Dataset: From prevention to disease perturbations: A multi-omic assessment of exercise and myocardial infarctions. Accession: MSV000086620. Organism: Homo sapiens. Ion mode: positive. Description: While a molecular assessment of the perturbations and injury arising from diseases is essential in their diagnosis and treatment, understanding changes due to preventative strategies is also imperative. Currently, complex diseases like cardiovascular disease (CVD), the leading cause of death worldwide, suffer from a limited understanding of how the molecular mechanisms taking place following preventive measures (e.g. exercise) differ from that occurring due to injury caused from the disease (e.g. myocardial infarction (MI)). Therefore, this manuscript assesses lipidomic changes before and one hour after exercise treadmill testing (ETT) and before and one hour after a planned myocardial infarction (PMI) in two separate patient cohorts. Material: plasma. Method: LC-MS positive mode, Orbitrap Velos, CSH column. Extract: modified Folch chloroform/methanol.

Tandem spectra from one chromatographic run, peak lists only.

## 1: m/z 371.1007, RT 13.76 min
strong (>30%): 266.9987 285.0094 355.0697
medium (5-30%): 149.0449 281.0505 299.0616
weak (<5%): 268.9781 339.0371

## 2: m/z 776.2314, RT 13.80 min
strong (>30%): 503.0616 741.0659
medium (5-30%): 281.0400 297.0613 355.0392 371.0660 388.9163 429.0859 445.0606 519.0786
weak (<5%): 207.0959 223.1115 267.0885 299.0624 340.9473 739.4393

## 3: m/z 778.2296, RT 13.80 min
strong (>30%): 505.1501 742.5369 743.2219
medium (5-30%): 281.1143 283.0929 297.1499 355.0884 356.0729 357.1208 371.1356 372.2205 373.0594 429.2045 430.0199 431.1318 445.0658 446.1138 447.1458 503.0107 504.1450 519.1154 521.0868

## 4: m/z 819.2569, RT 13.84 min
strong (>30%): 695.5566 698.4477 734.1270 737.2153 742.6037 745.3720 759.6052 760.6481 784.3857 801.3480
medium (5-30%): 434.2245 498.6904 578.2415 640.5151 665.3210 670.4614 673.5104 713.5369 717.5933 761.3795 781.1005 794.6531

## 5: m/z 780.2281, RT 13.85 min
strong (>30%): 695.5457 745.2570
medium (5-30%): 374.1664 431.2021 447.2239 505.1716 507.1704 744.2643
weak (<5%): 283.0402 299.1125 357.1252 373.1956 391.2114 432.1353 445.1378 448.1907 504.0423 506.1549 522.2327 720.5758 721.7709 762.6853

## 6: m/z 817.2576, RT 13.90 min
strong (>30%): 696.5078 697.5269 732.3433 798.8173 799.5583 800.6422
medium (5-30%): 183.9837 341.1980 478.4245 492.4984 496.5154 641.0446 695.3856 735.0447 741.4140 757.1401 758.4924 759.4133 772.9694 780.7142 790.7657 808.0251

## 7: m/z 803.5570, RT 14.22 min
strong (>30%): 219.1436 220.1789 786.4515
medium (5-30%): 203.1033 204.1319 221.2418 729.6506 730.5482 785.4202
weak (<5%): 561.3933 562.2269

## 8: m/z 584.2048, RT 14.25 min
strong (>30%): 237.0793 238.0800 239.0759
medium (5-30%): 313.0958
weak (<5%): 311.0986 312.0984

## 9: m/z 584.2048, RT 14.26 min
strong (>30%): 534.2780 535.1495
medium (5-30%): 237.0898 238.0750 239.0475
weak (<5%): 311.1107 312.1037 313.0897 371.0918 372.0984 373.0923 533.3164

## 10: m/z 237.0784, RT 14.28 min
strong (>30%): 104.1348
medium (5-30%): 159.0782 171.1863 172.1825 191.0740 206.8984 219.2017 220.2591
weak (<5%): 159.8850 173.1704 177.0145 179.0165

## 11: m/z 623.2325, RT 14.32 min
strong (>30%): 313.2453 416.1424 567.3392
medium (5-30%): 143.1167 145.1237 161.1902 171.1935 173.1223 185.1308 197.1526 211.1259 213.1946 225.1689 239.1837 240.1176 293.2229 367.3191 415.1940 417.1583 511.2269 566.2787 605.5049

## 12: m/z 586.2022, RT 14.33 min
strong (>30%): 237.0792 238.0798 239.0759
medium (5-30%): 240.0768 241.0723 313.0944
weak (<5%): 312.0989 314.0947 315.0914

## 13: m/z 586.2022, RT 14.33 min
strong (>30%): 536.2520 537.1476
medium (5-30%): 237.0653 238.0748 239.0569
weak (<5%): 240.0685 241.0862 313.1529 373.0787 374.1456 535.2537

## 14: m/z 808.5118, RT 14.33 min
strong (>30%): 370.1738 808.5143
medium (5-30%): 152.0069 219.1745 220.1778 241.1566 242.1599 371.1768 372.1795 588.3409 589.3445 590.3473
weak (<5%): 153.0107 806.8630 807.0026

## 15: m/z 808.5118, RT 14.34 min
strong (>30%): 370.2017 371.1777 588.4266 589.3599
medium (5-30%): 241.1964 590.3130
weak (<5%): 242.1887 372.1771

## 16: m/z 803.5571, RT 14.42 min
strong (>30%): 219.1121 220.0987 785.6909 786.4797
medium (5-30%): 184.0036 203.1317 221.0808 413.2462 683.5581 721.5573 729.0852 730.3168 784.7089
weak (<5%): 204.0909 562.2247 615.4323 617.6732 618.4604 718.1514 743.4970 744.6564 745.5063

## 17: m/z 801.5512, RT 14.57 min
strong (>30%): 184.0732
medium (5-30%): 150.0712 185.0772 186.0776 223.7709 258.0290 324.8336 458.1378 500.4402 500.6501 517.2057 558.4821 624.4373
weak (<5%): 265.9131 496.1554 497.9060 529.5504 551.8257 558.0626 687.6583

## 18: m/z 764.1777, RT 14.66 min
strong (>30%): 184.0738 536.9686
medium (5-30%): 101.8995 134.9209 149.0441 157.1662 215.8192 325.9626 364.1230 391.0915 460.9540 462.9468 466.7773 573.6958 580.4628 585.4391 739.2436

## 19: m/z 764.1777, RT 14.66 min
strong (>30%): 747.1338
medium (5-30%): 657.1196 729.0125 746.4388
weak (<5%): 625.0995 656.4736 713.0338 730.9915 745.0589 745.6648

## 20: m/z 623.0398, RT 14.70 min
strong (>30%): 534.9694
medium (5-30%): 147.0656 149.0448 400.9844 460.9511
weak (<5%): 221.0842 281.0510 418.9955

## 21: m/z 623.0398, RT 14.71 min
strong (>30%): 534.9964
medium (5-30%): 400.9984 460.9252
weak (<5%): 221.0983 313.3283 565.0696 566.2981 567.3458 605.3451

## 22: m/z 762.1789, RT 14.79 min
strong (>30%): 149.0448 355.0701 400.9845 475.0032 534.9699
medium (5-30%): 147.0656 184.0735 207.0324 221.0842 223.0635 225.0429 266.9994 281.0510 285.0097 299.0616 326.9659 341.0173 359.0283 415.0365 418.9949 460.9514 489.0557

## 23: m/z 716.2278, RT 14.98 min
strong (>30%): 237.0793 341.0177 355.0701
medium (5-30%): 149.0448 221.0841 223.0637 225.0432 266.9989 281.0510 285.0096 299.0618 359.0284 371.1008 429.0881
weak (<5%): 147.0656 163.0604 207.0324 297.0816 311.0987 415.0356

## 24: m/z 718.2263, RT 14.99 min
strong (>30%): 237.0793 239.0760 281.0513 341.0173 343.0154 355.0700 356.0704 357.0675
medium (5-30%): 149.0449 223.0638 238.0799 266.9988 268.9964 282.0513 283.0479 285.0090 299.0611 301.0595 342.0182 359.0281 361.0259 431.0864

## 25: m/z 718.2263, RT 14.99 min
strong (>30%): 431.0690 669.0320 683.1430
medium (5-30%): 355.0728 356.0648 357.0383 371.1051 372.0968 373.0799 429.0933 430.1183 445.0761 446.1824 447.0863 653.0782
weak (<5%): 223.0451 281.0269 283.1147 297.0031 299.0648 521.1917 667.3351

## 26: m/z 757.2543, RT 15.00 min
strong (>30%): 573.4967 672.2772 697.4833 698.4914
medium (5-30%): 186.2227 462.5125 503.1132 574.5406 606.2007 611.4769 615.9091 616.6105 639.8898 671.6694 675.0204 699.2934 700.5623 715.5487 722.7303 738.5139 739.5487 740.6328

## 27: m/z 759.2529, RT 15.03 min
strong (>30%): 184.1102 429.1457 462.4017 503.1422 504.3742 512.4524 521.2891 524.4082 537.5663 647.5605 654.6636 661.6119 681.7325 682.9591 699.5685 701.6466 740.6380 741.9191
medium (5-30%): 281.0163 429.9938 557.3081 679.3531

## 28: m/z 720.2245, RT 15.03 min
strong (>30%): 431.0939 433.0881 671.0536 685.2275
medium (5-30%): 357.0754 373.1007 374.0889 375.1153 429.1350 430.1285 432.1225 446.1386 447.1409 448.0942 449.1026 655.1972 669.4167 684.6058
weak (<5%): 358.0692 359.1424 372.1214 523.1367

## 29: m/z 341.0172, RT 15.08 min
strong (>30%): 325.0058
weak (<5%): 267.2664 299.0655 323.2422 325.9528 327.0286

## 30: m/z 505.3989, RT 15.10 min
strong (>30%): 281.1043 282.1360 283.0914 417.0426 487.4789 488.9151 497.0778
medium (5-30%): 221.0179 299.2302 301.0957 329.2554 343.1420 416.2465 420.7560 425.4977 443.1642 445.2886 446.2201 447.0726 447.9002 469.2563 486.5123

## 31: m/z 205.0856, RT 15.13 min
strong (>30%): 164.9200 205.0855
medium (5-30%): 96.8653 114.9964 136.8423 136.9106 143.8748 194.9771 203.2061

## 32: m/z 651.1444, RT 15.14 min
strong (>30%): 147.0656 149.0448 221.0842 341.0179 400.9843 475.0026 526.4590
medium (5-30%): 146.9817 167.0543 204.9395 207.0324 225.0426 239.0947 266.9998 281.0509 285.0087 299.0616 355.0695 359.0273 418.9948 527.4615
weak (<5%): 372.8827

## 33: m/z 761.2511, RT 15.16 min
strong (>30%): 184.0396 701.4617 743.7425
medium (5-30%): 185.1330 314.3018 504.0858 505.1413 531.2627 547.3177 581.0188 617.4695 619.5428 620.5877 637.6248 674.8371 676.1509 698.5468 702.6547 703.4581 709.5428 742.8746 744.6027

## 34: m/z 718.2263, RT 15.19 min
strong (>30%): 184.0730 237.0794 281.0508 341.0168 343.0150 355.0696 356.0699 357.0674
medium (5-30%): 149.0445 223.0640 238.0805 239.0761 266.9992 267.9998 268.9966 283.0488 285.0098 287.0092 342.0196 359.0280 361.0255 431.0890

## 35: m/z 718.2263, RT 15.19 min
strong (>30%): 429.0823 431.0469 447.0757 669.1717 683.2264
medium (5-30%): 297.1022 355.0557 356.1586 357.1080 371.0760 372.1079 373.0635 430.0816 445.0941 446.2031 521.1984 653.1893 667.5051 668.4854
weak (<5%): 281.1618 299.1255 682.5128

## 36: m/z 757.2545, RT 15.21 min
strong (>30%): 615.4796 616.4509 671.9507 672.7513 697.2931 698.6763 721.2490 738.5705 739.4631 740.3707
medium (5-30%): 387.3713 454.3229 478.3400 573.3891 633.4844 637.0065 637.6346 641.1060 675.2121 693.7379 713.1663 727.5311

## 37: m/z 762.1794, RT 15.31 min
strong (>30%): 184.0733 534.9693
medium (5-30%): 147.0656 149.0448 221.0841 400.9840 460.9508
weak (<5%): 185.0769 225.0430 239.0957 281.0511 549.0201

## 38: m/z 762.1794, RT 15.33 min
strong (>30%): 655.0461 745.0255
medium (5-30%): 622.9884 639.0557 711.0892 727.0836 743.5607 745.7292
weak (<5%): 184.0540 658.4090 697.0112 703.4625 725.8400

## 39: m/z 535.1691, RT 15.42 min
strong (>30%): 516.5042 517.2982
medium (5-30%): 236.7628 314.3596 450.0305 463.5005 475.1537 476.5669 477.2558 518.1631 526.7968
weak (<5%): 356.0393 430.2157 451.1098 455.5415 477.9563 479.2769 490.9615 491.7801 502.2354 503.2392 504.5572

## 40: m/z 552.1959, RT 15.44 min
strong (>30%): 295.3132 470.3411 495.2301 496.2913 533.4596 534.3792 535.3606
medium (5-30%): 219.1507 239.2764 296.2573 323.3770 440.2549 467.0786 469.4450 488.9766 491.5256 492.3725 493.4908 494.3538 507.9089 515.5233 517.2302

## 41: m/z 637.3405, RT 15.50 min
strong (>30%): 431.1751 637.3427
medium (5-30%): 281.1306 311.1414 337.1932 367.2041 375.1129 432.1788
weak (<5%): 225.0681 243.0188 255.0787 293.1306 297.1256 312.1444 315.1361 319.0499 338.1966 353.1884 368.2071 385.2144 417.1599 449.1321

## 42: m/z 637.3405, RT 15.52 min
strong (>30%): 375.1474 431.1867 637.3430
medium (5-30%): 353.2534 367.2593
weak (<5%): 281.2077 311.1982 319.0863 337.2307 385.2292 417.1653 431.8795 581.3074

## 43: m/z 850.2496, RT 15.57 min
strong (>30%): 281.0508 341.0169 355.0697
medium (5-30%): 147.0658 149.0451 223.0636 225.0434 266.9987 285.0091 299.0613 359.0282 415.0363 429.0920
weak (<5%): 184.0734 207.0304 219.2801 221.0854 234.2787 241.8351 312.2672 371.0985 462.7505

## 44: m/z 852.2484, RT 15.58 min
strong (>30%): 817.0362
medium (5-30%): 281.0048 355.0236 356.0430 357.0214 371.0745 373.0398 429.0336 431.0657 445.0619 447.1565 503.0844 505.0562 579.0622 815.5014
weak (<5%): 372.0709 430.0718 446.0798 504.1047 521.0876 578.0872 801.0820

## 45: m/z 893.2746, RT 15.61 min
strong (>30%): 607.3549
medium (5-30%): 287.1154 557.2294 599.2504 655.3225 773.3827 807.6597 808.5917 837.4951 863.0970 874.6146 875.5269
weak (<5%): 315.8951 433.4551 449.0855 456.3972 601.4821 611.9721 721.3539 754.6043 777.6031 834.5463

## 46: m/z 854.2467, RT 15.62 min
strong (>30%): 819.0286
medium (5-30%): 355.0793 355.9709 356.9843 358.0075 359.1083 373.0683 431.0187 447.0900 505.0671 507.1443
weak (<5%): 281.1220 282.9716 371.0166 372.1613 375.0519 432.1187 449.0168 506.0312 579.1755 581.1150 817.4606

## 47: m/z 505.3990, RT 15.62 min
strong (>30%): 147.0658 149.0454 281.0519 283.0495 301.0568 328.9651 346.9723 417.0341
medium (5-30%): 164.1125 242.2632 299.0640 300.3265 331.2993 360.3489 403.3520 414.3429 428.1550

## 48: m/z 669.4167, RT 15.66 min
strong (>30%): 611.4731
medium (5-30%): 613.2776 633.6025 651.4966 653.3033
weak (<5%): 178.9639 277.0973 469.9158 545.2490 557.4037 569.4410 579.1850 583.8454 587.2969 595.4101 621.5645 625.3563 632.4500 637.9366 639.5711 640.8838 652.6512

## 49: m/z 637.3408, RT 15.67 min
strong (>30%): 375.0693 431.1179 637.3367
medium (5-30%): 353.1735 367.1925 581.2193
weak (<5%): 281.0855 297.0381 311.1228 319.0782 337.1180 385.1595 417.1147 431.7955

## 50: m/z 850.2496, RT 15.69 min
strong (>30%): 281.0509 341.0177 355.0699
medium (5-30%): 147.0650 149.0449 184.0746 223.0637 266.9985 285.0100 299.0594 359.0287 429.0941
weak (<5%): 146.8544 208.7931 339.0437 388.7676 388.7868 599.5504 674.8633 711.0751

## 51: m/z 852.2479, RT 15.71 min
strong (>30%): 817.1115
medium (5-30%): 281.1042 340.9858 355.0268 356.1128 357.0356 371.1480 373.1216 429.0712 445.0935 446.3029 447.1284 504.1409 505.1406 579.1001 815.5781
weak (<5%): 372.0883 430.2077 431.1312 503.1688 577.1472 801.1284

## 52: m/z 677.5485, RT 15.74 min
strong (>30%): 184.0733
medium (5-30%): 185.0768 186.0775
weak (<5%): 124.9997

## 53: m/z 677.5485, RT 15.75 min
strong (>30%): 184.0230
medium (5-30%): 184.9833 658.5475
weak (<5%): 185.9893 659.6251

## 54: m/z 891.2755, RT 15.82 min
strong (>30%): 697.6191 830.5313 831.4825 832.5115 872.7108
medium (5-30%): 521.3293 663.4946 698.5907 700.5458 702.7762 749.7697 770.7297 771.6783 773.3499 801.7062 809.5506 828.5605 833.7668 843.7096 855.5363 861.1987 873.6827

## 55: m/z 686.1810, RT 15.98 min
strong (>30%): 223.0635 281.0509 355.0698
medium (5-30%): 207.0322 225.0428 266.9987 285.0095 297.0822 299.0615 341.0175 359.0282 429.0882
weak (<5%): 149.0448 371.1006

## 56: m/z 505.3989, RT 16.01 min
strong (>30%): 487.5351 496.8878
medium (5-30%): 281.1225 393.1437 419.8561 420.8815 422.8335 445.2881 447.1712 462.0280 486.6816 488.3611
weak (<5%): 253.2032 282.0797 329.3498 349.2724 385.0571 429.3936 446.5253 460.7474 469.3788 473.5049

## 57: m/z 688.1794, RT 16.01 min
strong (>30%): 184.0732 223.0635 281.0511 282.0515 283.0480 299.0607 355.0697 356.0698 357.0671
medium (5-30%): 207.0324 224.0640 225.0539 266.9985 268.9962 285.0090 300.0615 301.0590 341.0164 343.0157 361.0256 429.0866 431.0862

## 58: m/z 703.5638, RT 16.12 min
strong (>30%): 184.1009
medium (5-30%): 184.9853 684.5640
weak (<5%): 186.0065 685.5433

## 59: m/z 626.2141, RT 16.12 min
strong (>30%): 223.0636 281.0508 355.0695
medium (5-30%): 149.0444 199.8151 225.0426 237.0788 266.9994 285.0091 299.0618 341.0172 359.0296 378.1442
weak (<5%): 182.8242 235.0068 366.9865 435.7010 493.8423 516.5218

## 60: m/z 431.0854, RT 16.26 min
strong (>30%): 342.0434 342.9826
medium (5-30%): 341.0859 360.0276 361.0031
weak (<5%): 359.0076
